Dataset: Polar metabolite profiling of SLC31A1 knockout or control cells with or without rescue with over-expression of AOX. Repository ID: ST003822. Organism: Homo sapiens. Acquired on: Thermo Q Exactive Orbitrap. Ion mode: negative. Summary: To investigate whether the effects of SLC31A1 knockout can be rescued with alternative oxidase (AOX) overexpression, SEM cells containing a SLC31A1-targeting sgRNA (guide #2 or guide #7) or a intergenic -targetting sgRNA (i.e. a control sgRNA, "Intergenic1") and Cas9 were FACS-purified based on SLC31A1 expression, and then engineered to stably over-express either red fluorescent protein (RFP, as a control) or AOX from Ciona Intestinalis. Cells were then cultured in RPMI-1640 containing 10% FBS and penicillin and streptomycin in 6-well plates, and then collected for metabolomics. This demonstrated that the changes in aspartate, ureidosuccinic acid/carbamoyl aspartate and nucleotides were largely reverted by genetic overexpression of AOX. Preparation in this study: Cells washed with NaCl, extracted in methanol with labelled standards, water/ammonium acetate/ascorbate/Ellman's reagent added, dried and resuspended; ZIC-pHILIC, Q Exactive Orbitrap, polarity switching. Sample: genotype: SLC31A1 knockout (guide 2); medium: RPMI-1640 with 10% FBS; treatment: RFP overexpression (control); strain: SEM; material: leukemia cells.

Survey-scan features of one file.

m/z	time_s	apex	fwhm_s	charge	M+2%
129.092	437	8.3e4	27	-	-
156.996	437	8.1e4	6	-	-
171.067	437	8.1e4	9	-	-
187.073	437	7.9e4	10	-	-
408.048	437	7.5e4	6	-	-
257.031	439	1.5e6	18	-	-
99.009	440	1.2e6	42	-	-
206.031	440	1.1e6	30	-	-
102.020	440	3.7e5	63	-	-
182.094	440	3.4e5	16	-	-
171.139	440	1.4e5	45	-	-
474.087	440	1.3e5	22	-	-
275.002	440	1.1e5	22	-	-
212.002	440	1.1e5	37	-	-
784.155	440	1.0e5	7	-	-
216.015	440	9.8e4	7	-	-
254.079	440	9.3e4	7	-	-
112.012	440	8.5e4	14	-	-
398.059	440	7.6e4	24	-	-
203.056	440	7.2e4	10	-	-
87.009	442	9.5e5	24	-	-
166.054	442	1.8e5	45	-	-
197.996	442	1.3e5	17	-	-
199.171	442	1.1e5	26	-	-
407.064	442	1.0e5	23	-	-
523.075	442	9.0e4	18	-	-
433.063	442	8.9e4	10	-	-
182.046	442	7.5e4	9	-	-
367.989	442	7.5e4	20	-	-
401.057	443	1.6e5	44	-	-
593.119	443	1.2e5	13	1	-
458.903	443	1.0e5	33	-	-
229.036	443	2.6e5	18	-	-
199.025	443	1.5e5	28	-	-
145.051	443	1.3e5	39	-	-
101.061	443	9.9e4	24	-	-
168.013	443	7.8e4	16	-	-
259.046	445	6.5e5	46	1	-
479.085	445	3.5e5	28	-	-
324.066	445	3.2e5	28	-	-
110.025	445	2.9e5	74	-	-
575.108	445	2.4e5	12	-	-
197.995	445	1.7e5	19	-	-
405.068	445	1.6e5	18	-	-
154.003	445	1.5e5	19	-	-
419.064	445	1.5e5	9	-	-
390.049	445	1.3e5	20	-	-
341.975	445	1.2e5	21	-	-
96.009	445	1.2e5	40	-	-
155.035	445	1.1e5	42	-	-
185.987	445	1.0e5	34	-	-
167.035	445	8.6e4	9	-	-
176.020	445	7.7e4	10	-	-
162.041	446	6.4e5	37	-	-
325.998	446	1.8e5	17	-	-
171.103	446	1.1e5	24	-	-
347.062	446	1.1e5	23	-	-
304.049	446	8.9e4	9	-	-
381.032	446	8.8e4	15	-	-
263.058	446	7.9e4	9	-	-
168.984	446	7.4e4	9	-	-
364.056	448	8.0e4	15	-	-
71.014	448	3.2e5	15	-	-
148.033	448	1.4e5	23	-	-
115.040	448	1.3e5	21	-	-
251.998	448	1.1e5	14	-	-
270.946	448	1.1e5	11	-	-
124.040	448	8.7e4	10	-	-
364.052	449	1.1e5	18	-	-
183.041	449	1.0e5	21	-	-
325.067	449	9.4e4	20	-	-
129.031	449	9.4e4	20	-	-
135.986	449	8.3e4	15	-	-
382.064	451	1.9e5	18	1	-
403.062	451	1.8e5	16	-	-
375.057	451	1.7e5	23	-	-
96.977	451	1.4e5	28	-	-
216.015	451	1.0e5	6	-	-
84.009	451	8.9e4	30	-	-
91.022	452	2.8e5	42	-	-
218.031	452	1.8e5	52	-	-
377.053	452	1.4e5	14	-	-
272.944	452	1.3e5	12	-	-
405.085	452	9.3e4	9	-	-
169.008	452	9.3e4	14	-	-
505.065	452	8.2e4	20	-	-
405.048	452	7.5e4	6	-	-
362.994	454	1.3e5	5	-	-
433.080	454	1.3e6	14	1	-
272.089	454	3.6e5	14	1	-
86.025	454	2.6e5	51	-	-
189.052	454	2.0e5	34	-	-
219.176	454	1.5e5	46	-	-
234.062	454	1.4e5	14	-	-
130.051	454	1.3e5	36	-	-
571.077	454	1.1e5	11	1	-
388.089	454	7.6e4	24	-	-
76.970	455	3.4e5	43	-	-
118.015	455	1.2e5	37	-	-
301.057	455	1.2e5	26	-	-
360.095	455	7.7e4	11	-	-
425.095	457	2.4e5	20	-	-
112.988	457	4.4e5	9	-	-
432.084	457	3.4e5	12	-	-
419.084	457	2.9e5	30	-	-
95.980	457	2.1e5	42	-	-
179.056	457	2.0e5	24	-	-
100.040	457	1.8e5	42	-	-
262.057	457	1.7e5	20	-	-
351.075	457	1.5e5	14	-	-
435.079	457	1.3e5	22	-	-
153.990	457	1.2e5	18	-	-
153.991	457	1.1e5	6	-	-
200.104	457	1.1e5	23	-	-
305.069	457	8.6e4	11	-	-
171.041	457	8.6e4	9	-	-
381.079	457	7.9e4	23	-	-
223.046	458	3.0e5	19	-	-
165.020	458	3.0e5	51	-	-
445.100	458	1.4e5	25	-	-
465.070	458	1.3e5	14	-	-
152.036	458	1.1e5	11	-	-
467.085	458	8.3e4	8	-	-
495.080	460	1.7e5	14	-	-
476.074	460	7.9e4	13	-	-
80.965	460	1.0e6	42	-	-
381.049	460	8.3e5	15	1	-
160.992	460	6.0e5	21	-	-
391.089	460	6.0e5	25	1	2
276.041	460	4.8e5	15	-	-
363.075	460	4.7e5	8	1	30
362.042	460	4.7e5	15	-	-
362.055	460	4.1e5	14	-	-
191.056	460	3.6e5	15	-	-
477.070	460	3.3e5	15	1	-
378.050	460	3.1e5	13	-	-
362.079	460	2.0e5	6	-	-
331.049	460	1.9e5	40	-	-
153.031	460	1.9e5	55	-	-
124.988	460	1.9e5	27	-	-
395.064	460	1.6e5	13	-	-
125.007	460	1.6e5	49	-	-
345.028	460	1.3e5	15	-	-
115.076	460	1.3e5	54	-	-
173.046	460	1.3e5	21	-	-
183.078	460	1.2e5	23	-	-
175.014	460	1.1e5	18	-	-
459.100	460	1.1e5	22	-	-
390.076	460	1.1e5	28	-	-
361.058	460	1.0e5	15	-	-
204.052	460	9.1e4	7	-	-
112.040	460	8.2e4	8	-	-
475.054	460	8.1e4	14	-	-
157.087	460	7.6e4	8	-	-
379.069	460	7.2e4	14	-	-
295.068	461	2.1e5	18	-	-
353.009	461	8.0e5	12	1	7
327.048	461	5.4e5	11	1	-
287.053	461	4.2e5	12	1	-
71.014	461	4.1e5	6	-	-
262.018	461	2.4e5	12	-	-
380.053	461	2.3e5	12	-	-
93.035	461	1.7e5	31	-	-
402.992	461	1.7e5	11	-	-
380.065	461	1.7e5	16	-	-
229.959	461	1.6e5	12	-	-
449.075	461	1.6e5	14	-	-
335.063	461	1.4e5	8	-	-
421.080	461	9.6e4	12	-	-
87.045	461	9.6e4	9	-	-
332.071	461	9.0e4	25	-	-
336.075	461	8.6e4	12	-	-
389.073	463	6.0e5	28	-	-
229.987	463	3.4e5	4	-	-
349.015	463	2.5e5	13	-	-
259.977	463	2.5e5	6	-	-
111.020	463	2.3e5	22	-	-
283.068	463	1.8e5	24	1	-
339.058	463	9.6e4	12	-	-
447.078	463	8.5e4	19	-	-
253.093	463	8.2e4	14	-	-
243.062	463	7.9e4	10	-	-
275.980	463	7.8e4	7	-	-
305.024	464	1.3e5	10	-	-
213.982	464	3.7e5	54	-	-
133.014	464	3.6e5	31	-	-
266.999	464	1.7e5	13	-	-
151.996	464	1.2e5	24	-	-
258.023	464	1.2e5	10	-	-
319.078	464	1.0e5	12	-	-
395.044	464	1.0e5	6	-	-
328.014	464	9.9e4	12	-	-
192.040	464	9.5e4	10	-	-
161.046	464	8.6e4	9	-	-
351.039	464	8.0e4	15	-	-
397.063	466	9.5e4	12	-	-
291.053	466	1.1e6	6	1	-
366.073	466	8.3e5	6	-	-
290.057	466	2.4e5	10	-	-
370.016	466	2.0e5	7	-	-
267.072	466	1.9e5	12	-	-
127.021	466	1.8e5	10	-	-
247.063	466	1.7e5	4	-	-
170.046	466	1.3e5	13	-	-
377.035	466	1.1e5	18	-	-
227.202	466	1.0e5	4	-	-
349.059	466	1.0e5	31	-	-
156.002	466	9.9e4	7	-	-
428.077	466	8.5e4	9	-	-
397.009	466	8.2e4	12	-	-
231.032	466	8.2e4	9	-	-
457.084	466	8.1e4	4	-	-
421.043	466	7.8e4	12	-	-
275.022	466	7.4e4	10	-	-
247.995	466	7.1e4	10	-	-
447.993	467	9.6e4	10	-	-
167.021	467	4.1e5	13	-	-
103.008	467	2.5e5	6	-	-
189.021	467	1.8e5	10	-	-
73.029	467	1.5e5	31	-	-
251.078	467	1.1e5	4	-	-
222.981	467	8.3e4	4	-	-
413.095	467	7.7e4	12	-	-
387.079	467	7.4e4	4	-	-
349.040	469	1.2e6	13	1	-
201.052	469	7.0e5	12	-	-
163.034	469	7.0e5	10	-	-
162.969	469	6.4e5	9	-	-
446.991	469	6.3e5	6	-	-
365.013	469	1.9e5	13	-	-
353.037	469	1.7e5	9	-	-
365.084	469	1.4e5	6	-	-
394.009	469	1.3e5	9	-	-
359.083	469	1.3e5	7	-	-
334.881	469	8.7e4	10	-	-
105.008	470	5.3e5	13	-	-
273.062	470	1.5e5	4	-	-
372.079	470	1.5e5	6	-	-
244.023	470	8.4e4	4	-	-
391.054	470	8.1e4	3	-	-
484.096	470	8.0e4	3	-	-
311.169	470	7.9e4	6	-	-
343.068	470	7.7e4	7	-	-
297.038	470	7.2e4	4	-	-
329.073	472	1.4e6	7	1	-
263.058	472	1.4e6	6	1	-
101.024	472	1.3e6	39	-	-
219.051	472	8.8e5	16	-	-
211.002	472	7.8e5	12	-	-
338.078	472	7.5e5	6	-	-
487.040	472	7.3e5	3	1	-
369.086	472	5.5e5	7	1	-
515.035	472	4.6e5	6	-	-
323.008	472	4.5e5	9	-	-
418.996	472	3.7e5	7	-	-
371.030	472	3.1e5	7	-	-
293.069	472	2.2e5	6	-	-
103.031	472	2.2e5	6	-	-
322.997	472	1.5e5	21	-	-
368.089	472	1.5e5	6	-	-
247.027	472	1.2e5	12	-	-
248.046	472	1.2e5	9	-	-
380.093	472	1.1e5	3	-	-
381.068	472	1.1e5	15	-	-
449.006	472	1.0e5	6	-	-
405.087	472	9.3e4	6	-	-
517.050	472	9.1e4	4	-	-
325.185	472	8.9e4	3	-	-
284.055	472	8.7e4	6	-	-
185.009	473	1.2e6	16	-	-
350.975	473	1.2e6	4	-	-
197.808	473	5.4e5	10	-	-
135.021	473	5.2e5	12	-	-
426.937	473	4.7e5	3	-	-
195.811	473	4.0e5	6	-	-
230.067	473	2.9e5	12	-	-
220.984	473	2.6e5	6	-	-
558.999	473	2.6e5	4	-	-
351.056	473	2.3e5	7	-	-
230.988	473	1.8e5	6	-	-
245.078	473	1.7e5	4	-	-
260.050	473	1.5e5	4	-	-
479.084	473	1.3e5	4	-	-
274.001	473	1.0e5	9	-	-
226.039	473	9.9e4	4	-	-
343.035	475	2.1e5	7	-	-
307.012	475	7.2e4	7	-	-
316.991	475	8.0e5	12	1	13
189.041	475	4.4e5	9	-	-
459.045	475	4.1e5	3	-	-
295.013	475	2.9e5	7	-	-
326.073	475	2.2e5	6	-	-
391.002	475	2.2e5	10	-	-
250.029	475	2.1e5	12	-	-
381.080	475	1.8e5	7	-	-
102.976	475	1.8e5	6	-	-
441.090	475	1.6e5	25	-	-
229.997	475	1.6e5	3	-	-
294.054	475	1.5e5	3	-	-
331.088	475	1.3e5	3	-	-
323.025	475	1.0e5	4	-	-
313.024	476	1.3e6	6	1	-
226.013	476	7.0e5	27	-	-
202.036	476	4.3e5	21	-	-
249.042	476	4.0e5	15	-	-
361.078	476	3.6e5	12	1	-
354.069	476	3.1e5	13	-	-
228.010	476	3.1e5	4	-	-
192.989	476	2.7e5	6	-	-
357.069	476	2.3e5	6	-	-
333.083	476	2.1e5	4	-	-
289.055	476	1.5e5	4	-	-
423.078	476	1.2e5	6	-	-
513.025	476	1.1e5	4	-	-
404.087	476	9.6e4	6	-	-
364.992	478	1.4e6	3	-	-
259.986	478	1.1e6	6	-	-
426.938	478	8.9e5	6	-	-
260.993	478	6.3e5	6	-	-
276.988	478	5.7e5	6	-	-
350.976	478	4.0e5	4	-	-
362.994	478	3.8e5	6	-	-
586.993	478	2.7e5	6	-	-
275.013	478	2.5e5	6	-	-
431.051	478	1.9e5	7	-	-
387.057	478	1.1e5	6	-	-
321.046	478	9.8e5	14	-	-
228.994	478	8.8e5	29	-	-
155.000	478	8.8e5	9	-	-
234.062	478	2.7e5	3	-	-
291.072	478	2.3e5	10	-	-
228.000	478	2.2e5	20	-	-
319.079	478	1.7e5	6	-	-
264.073	478	1.6e5	4	-	-
311.063	479	1.2e6	12	1	-
273.073	479	4.9e5	12	-	-
158.994	479	4.5e5	10	-	-
183.007	479	3.8e5	13	-	-
376.051	479	3.5e5	26	-	-
152.996	479	3.2e5	10	-	-
449.075	479	2.6e5	10	-	-
258.062	479	1.7e5	4	-	-
343.053	479	1.6e5	7	-	-
279.176	479	1.1e5	6	-	-
344.980	479	9.6e4	3	-	-
305.016	480	3.0e5	10	-	-
118.051	481	1.5e6	19	-	-
210.983	481	7.9e5	22	-	-
149.046	481	5.1e5	15	-	-
86.001	481	2.8e5	7	-	-
469.030	481	2.6e5	4	-	-
441.035	481	2.5e5	4	-	-
351.094	481	2.1e5	12	-	-
382.063	481	1.8e5	4	-	-
341.074	481	1.7e5	4	-	-
272.089	481	1.6e5	7	-	-
374.081	481	1.5e5	24	-	-
241.047	481	1.4e5	3	-	-
361.058	481	1.4e5	4	-	-
347.061	481	1.3e5	4	-	-
453.090	481	1.3e5	4	-	-
428.096	481	1.2e5	6	-	-
315.057	481	1.2e5	6	-	-
287.041	481	1.1e5	4	-	-
72.017	482	2.4e5	9	-	-
326.073	482	2.0e5	4	-	-
381.031	482	1.9e5	4	-	-
405.086	482	1.6e5	6	-	-
292.087	482	1.6e5	4	-	-
324.047	482	1.3e5	4	-	-
377.055	482	1.2e5	7	-	-
255.015	482	1.2e5	4	-	-
362.042	484	1.3e6	7	-	-
140.983	484	6.6e5	15	-	-
390.036	484	5.9e5	7	-	-
88.988	484	5.2e5	45	-	-
364.058	484	4.6e5	9	-	-
134.989	484	4.6e5	9	-	-
348.058	484	4.5e5	6	1	-
228.010	484	3.6e5	4	-	-
323.080	484	3.6e5	9	-	-
124.988	484	3.6e5	6	-	-
390.049	484	2.9e5	9	-	-
395.064	484	2.8e5	9	-	-
216.993	484	2.7e5	6	-	-
248.973	484	2.7e5	15	-	-
211.002	484	2.6e5	7	-	-
344.031	484	2.0e5	7	-	-
403.556	484	2.0e5	4	-	-
277.944	484	1.7e5	4	-	-
317.051	484	1.7e5	6	-	-
401.057	484	1.5e5	10	-	-
469.083	484	1.4e5	4	-	-
378.037	484	1.3e5	4	-	-
301.038	484	1.3e5	4	-	-
371.047	485	2.6e5	9	-	-
336.059	485	1.2e6	13	-	-
214.997	485	8.8e5	12	-	-
345.028	485	6.3e5	9	1	-
323.043	485	5.7e5	20	-	-
